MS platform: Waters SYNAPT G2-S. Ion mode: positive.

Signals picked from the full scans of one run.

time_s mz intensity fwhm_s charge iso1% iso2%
422 96.956 3.8e3 128 - - -
422 139.980 7.7e2 57 - - -
423 137.980 1.5e3 100 - - -
429 215.126 1.2e3 16 - - -
430 84.960 1.1e3 19 - - -
431 97.969 1.2e3 17 - - -
431 139.989 6.9e2 13 - - -
432 812.413 6.9e2 6 - - -
432 830.927 5.6e2 6 3 98 -
434 137.988 1.6e3 20 - - -
435 182.191 6.8e3 11 1 16 -
435 98.962 1.1e3 20 - - -
436 844.462 9.2e2 6 - - -
436 141.959 8.2e2 15 - - -
437 113.964 2.0e3 22 - - -
437 280.097 5.6e2 11 - - -
439 195.913 1.1e3 19 - - -
441 130.967 1.8e3 25 - - -
441 738.903 1.5e3 14 - - -
443 279.094 2.5e3 27 - - -
443 89.940 1.2e3 16 - - -
443 158.962 8.6e2 14 - - -
444 190.934 1.5e3 22 - - -
444 271.152 1.2e3 8 - - -
446 273.168 6.9e3 19 - - -
446 173.081 1.6e3 8 - - -
448 239.090 3.1e3 20 - - -
450 217.107 2.0e3 9 - - -
452 715.430 4.6e3 22 - - -
455 953.307 1.2e4 18 3 98 -
455 794.647 1.2e4 14 - - -
455 794.757 1.2e4 14 - - -
455 752.926 9.1e3 12 - - -
455 1021.329 8.4e3 20 2 67 -
455 841.685 8.4e3 18 - - -
455 1021.400 8.3e3 20 - - -
455 1099.966 8.1e3 12 - - -
455 841.214 7.5e3 27 - - -
455 753.033 7.1e3 16 - - -
455 953.774 7.0e3 12 - - -
455 953.240 6.9e3 27 3 114 -
455 893.663 6.8e3 18 2 132 -
455 1099.889 6.6e3 12 - - -
455 893.602 6.4e3 8 - - -
455 840.326 5.6e3 16 - - -
455 1100.122 5.3e3 12 - - -
455 715.383 5.3e3 16 - - -
455 1021.258 5.1e3 20 2 100 -
455 751.821 5.1e3 10 - - -
455 1100.198 4.6e3 29 - - -
455 894.350 4.5e3 20 - - -
455 1191.468 4.2e3 14 - - -
455 953.844 4.1e3 10 - - -
455 753.139 4.0e3 22 - - -
455 1191.633 3.9e3 12 - - -
455 795.093 3.8e3 14 - - -
455 840.271 3.8e3 14 - - -
455 1191.886 3.3e3 10 - - -
455 841.099 2.6e3 16 - - -
458 893.849 1.6e4 14 - - -
458 841.390 1.6e4 22 - - -
458 841.330 1.5e4 14 - - -
458 894.100 1.5e4 14 - - -
458 894.039 1.5e4 14 - - -
458 893.975 1.5e4 14 - - -
458 794.702 1.5e4 16 - - -
458 893.913 1.5e4 14 - - -
458 841.507 1.4e4 20 - - -
458 953.372 1.4e4 18 - - -
458 953.507 1.4e4 14 - - -
458 953.567 1.3e4 20 - - -
458 953.440 1.3e4 20 - - -
458 841.448 1.2e4 22 - - -
458 794.867 1.2e4 14 - - -
458 794.812 1.2e4 20 - - -
458 841.565 1.1e4 22 - - -
458 1021.543 1.0e4 14 - - -
458 841.273 1.0e4 22 - - -
458 1021.613 9.8e3 14 - - -
458 893.788 9.6e3 20 2 60 -
458 752.982 9.2e3 14 - - -
458 1021.472 9.1e3 18 - - -
458 841.622 8.8e3 24 - - -
458 793.808 8.8e3 12 - - -
458 893.726 8.2e3 22 2 84 -
458 1021.685 8.0e3 18 - - -
458 841.155 7.9e3 25 - - -
458 953.705 7.4e3 14 - - -
458 1100.044 7.4e3 14 - - -
458 752.771 7.3e3 10 - - -
458 793.645 7.0e3 12 - - -
458 752.874 6.6e3 20 - - -
458 793.868 6.2e3 12 - - -
458 751.977 5.9e3 12 - - -
458 793.754 5.6e3 16 - - -
458 841.741 5.4e3 25 - - -
458 752.823 5.0e3 24 - - -
458 840.565 5.0e3 18 - - -
458 794.978 4.8e3 33 - - -
458 840.506 4.8e3 14 - - -
458 841.858 4.5e3 16 - - -
458 793.703 4.2e3 14 - - -
458 751.139 4.1e3 25 - - -
458 1191.796 4.1e3 14 - - -
458 1100.276 4.0e3 18 - - -
458 753.239 3.8e3 25 - - -
458 892.848 3.6e3 29 - - -
458 893.039 3.5e3 10 - - -
458 752.138 3.5e3 14 - - -
458 1191.549 3.5e3 14 - - -
458 1191.716 2.8e3 22 - - -
458 795.750 2.0e3 15 - - -
460 753.084 6.9e3 14 - - -
460 752.032 4.1e3 22 - - -
460 894.415 3.5e3 14 - - -
460 752.193 3.1e3 22 - - -
460 714.683 2.1e3 18 - - -
460 229.142 1.6e3 14 - - -
462 794.590 8.0e3 18 3 100 -
462 795.036 5.4e3 18 - - -
462 840.386 4.4e3 25 - - -
462 793.924 4.4e3 20 2 84 -
462 1099.809 3.5e3 18 - - -
462 715.338 2.6e3 14 - - -
464 794.478 5.7e3 20 - - -
468 843.149 4.0e3 19 - - -
468 753.193 3.1e3 18 - - -
475 894.046 6.9e3 25 - - -
477 794.596 4.5e3 15 - - -
492 841.153 5.6e3 60 - - -
494 841.268 4.0e3 28 - - -
500 893.721 4.8e3 63 - - -
503 794.758 5.2e3 120 - - -
507 794.698 5.5e3 60 - - -
510 953.371 5.5e3 23 - - -
513 953.241 4.9e3 23 - - -
522 893.969 4.3e3 15 - - -
526 953.706 3.9e3 53 - - -
526 1099.892 3.8e3 21 - - -
528 1021.612 4.3e3 82 - - -
531 893.979 7.2e3 81 - - -
531 953.507 5.2e3 83 - - -
533 794.813 4.6e3 76 - - -
535 1100.201 2.7e3 23 - - -
537 894.037 5.8e3 70 - - -
537 893.785 5.1e3 74 - - -
541 752.929 3.7e3 58 - - -
541 794.535 3.2e3 22 - - -
543 793.759 2.7e3 36 - - -
545 841.272 5.1e3 57 - - -
545 752.876 2.7e3 27 - - -
548 893.849 5.7e3 63 - - -
548 1021.687 4.1e3 33 - - -
550 953.306 3.8e3 34 - - -
550 893.934 3.8e3 41 - - -
556 953.711 2.8e3 44 - - -
560 953.375 5.2e3 77 - - -
560 794.593 4.1e3 27 - - -
560 794.642 3.6e3 38 - - -
562 912.575 2.7e3 12 - - -
564 953.573 4.8e3 45 - - -
564 1021.396 4.5e3 65 - - -
564 1021.329 3.5e3 31 - - -
564 752.984 2.8e3 14 - - -
564 753.080 2.6e3 19 - - -
572 794.866 3.3e3 23 - - -
572 261.110 2.2e3 21 - - -
574 893.851 4.1e3 42 - - -
576 857.711 2.2e3 24 - - -
579 1021.817 3.2e3 16 - - -
584 953.495 1.8e3 34 - - -
584 1021.549 1.7e3 21 - - -
588 841.454 2.4e3 11 - - -
601 953.381 3.1e3 11 - - -
601 1021.398 2.3e3 12 - - -
601 841.443 1.7e3 16 - - -
603 794.752 2.1e3 20 - - -
603 1099.893 2.1e3 13 - - -
606 841.329 2.2e3 12 - - -
608 96.961 1.5e3 35 - - -
611 894.035 2.1e3 17 - - -
613 894.094 2.9e3 24 - - -
615 884.085 1.5e3 5 - - -
617 917.480 2.3e3 8 - - -
618 841.231 1.5e3 6 - - -
624 893.789 1.8e3 11 - - -
624 149.024 1.5e3 16 - - -
627 98.985 1.2e3 6 - - -
627 931.506 1.0e3 7 - - -
629 174.993 9.8e2 7 - - -
637 332.332 5.8e3 6 - - -
650 402.358 2.6e3 18 - - -
651 209.191 8.3e2 13 - - -
653 818.365 1.8e3 7 - - -
653 824.320 1.5e3 30 - - -
653 186.186 8.0e2 32 - - -
655 284.332 7.1e2 13 - - -
659 285.095 7.6e2 10 - - -
665 337.105 3.7e3 14 1 22 -
665 149.060 1.5e3 18 - - -
665 841.285 8.0e2 10 - - -
666 353.079 5.8e2 14 - - -
670 839.289 4.5e3 28 1 56 -
670 823.315 3.3e3 28 1 36 -
670 523.356 6.1e2 48 - - -
676 360.363 1.6e3 9 - - -
678 430.389 1.8e3 9 - - -
680 603.323 1.1e3 108 - - -
680 211.110 5.9e2 32 - - -
680 322.181 5.9e2 27 - - -
681 621.334 3.1e3 133 1 41 -
681 99.513 7.0e2 28 - - -
683 285.094 5.9e2 34 - - -
683 400.381 5.6e2 10 - - -
685 243.885 6.3e2 63 - - -
686 359.201 6.9e2 43 - - -
688 133.065 7.6e2 23 - - -
688 523.261 5.7e2 21 - - -
691 327.079 3.8e3 12 1 20 -
691 200.202 8.2e2 12 - - -
691 604.328 6.5e2 20 - - -
696 366.143 6.3e2 13 - - -
697 388.395 1.1e3 14 - - -
699 155.047 7.0e2 26 - - -
702 98.985 1.3e3 25 - - -
702 622.341 9.3e2 14 1 56 -
702 267.173 6.7e2 20 - - -
704 235.169 1.8e3 14 - - -
704 161.097 1.5e3 21 - - -
706 249.185 1.0e3 16 - - -
706 275.110 6.9e2 27 - - -
708 849.509 6.3e2 15 - - -
710 457.291 1.1e3 13 - - -
710 936.570 5.9e2 13 - - -
712 365.137 5.3e3 29 1 27 -
712 105.034 1.1e3 33 - - -
712 892.542 9.3e2 28 1 38 -
712 584.307 7.7e2 13 - - -
712 577.207 6.0e2 36 1 50 -
715 381.110 1.7e3 29 1 27 -
715 848.513 1.7e3 11 1 35 -
715 163.076 1.6e3 25 1 17 -
715 355.225 1.2e3 13 - - -
715 388.212 6.5e2 24 - - -
717 505.183 2.8e3 31 1 38 21
717 804.490 9.3e2 25 1 58 -
719 512.285 3.0e3 27 1 25 -
719 395.207 2.8e3 24 1 26 -
719 489.210 2.4e3 24 - - -
719 421.233 1.8e3 21 1 25 -
719 437.207 1.4e3 15 - - -
719 121.029 8.2e2 8 - - -
719 205.086 7.4e2 19 - - -
719 839.298 7.4e2 23 - - -
721 335.126 1.5e4 11 1 21 3
721 351.100 9.4e3 11 1 15 8
721 399.251 8.5e3 19 1 20 5
721 149.024 4.8e3 27 1 13 -
721 299.162 1.9e3 24 - - -
721 91.055 1.3e3 15 - - -
721 484.255 1.1e3 26 - - -
721 313.143 9.9e2 13 - - -
721 163.040 9.1e2 21 - - -
721 276.052 7.6e2 17 - - -
721 603.533 7.4e2 15 - - -
721 313.236 6.5e2 15 - - -
723 368.425 1.8e3 13 - - -
723 702.498 6.8e2 17 - - -
730 301.142 4.5e3 13 1 20 -
732 273.185 1.2e3 25 - - -
732 550.433 6.7e2 11 1 46 -
732 317.115 6.2e2 11 - - -
732 482.369 5.7e2 11 - - -
736 940.688 5.7e2 17 - - -
739 746.528 8.4e2 17 1 40 -
740 702.501 1.1e3 13 1 41 -
742 620.161 4.1e3 19 1 31 -
742 658.474 2.0e3 11 1 37 -
742 597.084 7.5e2 28 - - -
744 575.103 3.6e3 21 1 34 -
744 614.449 2.0e3 23 1 28 -
744 592.129 1.4e3 21 1 58 -
744 613.060 7.8e2 27 1 62 -
745 570.422 1.9e3 14 1 39 -
745 235.171 6.7e2 14 - - -
745 766.529 5.4e2 18 - - -
745 957.687 5.3e2 10 - - -
746 227.202 1.7e3 30 - - -
746 526.396 1.7e3 13 1 27 -
746 547.327 5.3e2 14 - - -
748 279.094 3.8e3 260 - - -
748 325.213 1.6e3 120 - - -
748 482.368 1.0e3 11 1 43 -
748 722.504 6.7e2 13 - - -
750 773.584 6.0e2 29 - - -
750 643.552 5.2e2 62 - - -
750 634.455 5.2e2 11 - - -
753 228.233 7.5e2 37 - - -
753 590.428 7.3e2 21 - - -
753 117.070 6.4e2 31 - - -
754 546.403 8.4e2 18 1 56 -
754 270.281 8.1e2 22 - - -
754 815.575 6.8e2 28 - - -
754 502.376 5.7e2 16 - - -
756 270.279 1.1e3 9 - - -
756 941.682 8.4e2 28 - - -
756 719.524 7.6e2 15 - - -
756 313.214 6.9e2 48 - - -
756 674.635 5.2e2 30 - - -
756 678.480 5.2e2 22 - - -
758 457.272 7.2e2 101 - - -
758 843.600 7.1e2 56 - - -
760 944.717 1.0e3 17 1 88 -
760 813.586 5.5e2 17 - - -
760 285.096 5.3e2 17 - - -
766 139.989 3.7e3 86 - - -
766 309.204 1.4e3 24 - - -
766 124.965 1.3e3 40 - - -
766 785.573 6.9e2 28 1 62 -
766 468.385 6.4e2 19 - - -
766 523.358 5.8e2 23 - - -
766 88.005 5.6e2 18 - - -
766 928.724 5.5e2 11 - - -
768 395.210 8.7e2 54 - - -
768 126.960 5.9e2 46 - - -
768 816.588 5.7e2 11 - - -
768 923.669 5.7e2 19 - - -
770 441.297 1.0e3 79 1 40 -
770 357.240 6.7e2 32 - - -
770 797.579 5.8e2 38 - - -
770 283.264 5.2e2 45 - - -
772 640.589 2.7e3 11 1 51 -
772 773.573 7.3e2 31 - - -
772 115.965 7.2e2 65 - - -
772 165.991 6.1e2 43 - - -
774 98.962 5.7e3 77 - - -
774 610.577 1.6e3 9 - - -
774 297.241 1.2e3 36 - - -
774 941.700 1.2e3 19 - - -
774 927.708 7.3e2 32 - - -
774 341.267 7.2e2 34 - - -
774 717.515 7.2e2 75 - - -
774 967.706 6.9e2 19 - - -
774 705.582 5.7e2 27 - - -
774 724.611 5.3e2 31 - - -
776 251.047 1.2e3 11 - - -
776 271.096 1.1e3 34 - - -
776 733.516 7.3e2 15 - - -
776 726.629 6.1e2 25 - - -
776 717.540 5.6e2 18 - - -
776 873.620 5.5e2 32 - - -
779 141.984 1.7e3 75 - - -
779 719.547 9.0e2 34 - - -
779 943.681 7.2e2 34 - - -
781 100.957 2.3e3 94 - - -
781 901.718 1.1e3 36 - - -
781 757.541 1.1e3 49 - - -
781 840.640 1.0e3 32 1 38 -
781 923.690 9.8e2 47 1 41 -
781 195.124 7.1e2 38 - - -
781 690.600 7.1e2 47 - - -
781 981.671 7.1e2 27 1 82 -
781 98.072 6.4e2 69 - - -
781 143.960 5.7e2 54 - - -
781 705.504 5.7e2 11 - - -
781 788.553 5.4e2 59 - - -
783 99.969 1.0e3 61 - - -
783 745.543 9.3e2 38 - - -
783 881.678 6.9e2 29 1 40 -
783 627.534 6.8e2 113 - - -
783 717.553 6.5e2 25 - - -
783 839.586 5.9e2 36 - - -
783 840.584 5.5e2 29 - - -
783 983.714 5.4e2 13 - - -
783 407.336 5.4e2 21 - - -
785 703.561 1.5e3 30 - - -
785 180.125 1.4e3 79 - - -
785 917.696 1.2e3 22 - - -
785 363.310 9.6e2 14 - - -
785 942.687 7.3e2 44 - - -
785 965.707 6.4e2 44 - - -
785 635.646 5.8e2 43 - - -
785 203.130 5.6e2 14 - - -
785 205.145 5.6e2 48 - - -
785 801.569 5.6e2 67 - - -
785 243.136 5.2e2 15 - - -
787 522.598 2.9e3 14 1 37 -
787 752.589 1.4e3 25 - - -
787 140.119 1.1e3 79 - - -
787 946.716 7.9e2 43 - - -
787 773.584 7.8e2 27 - - -
787 757.600 6.9e2 22 - - -
787 783.553 6.2e2 47 - - -
787 773.532 5.7e2 96 - - -
791 96.962 1.0e3 69 - - -
791 731.520 7.6e2 67 - - -
791 125.108 7.5e2 90 - - -
791 883.700 6.6e2 50 1 57 -
791 774.576 6.0e2 31 - - -
791 137.108 5.6e2 79 - - -
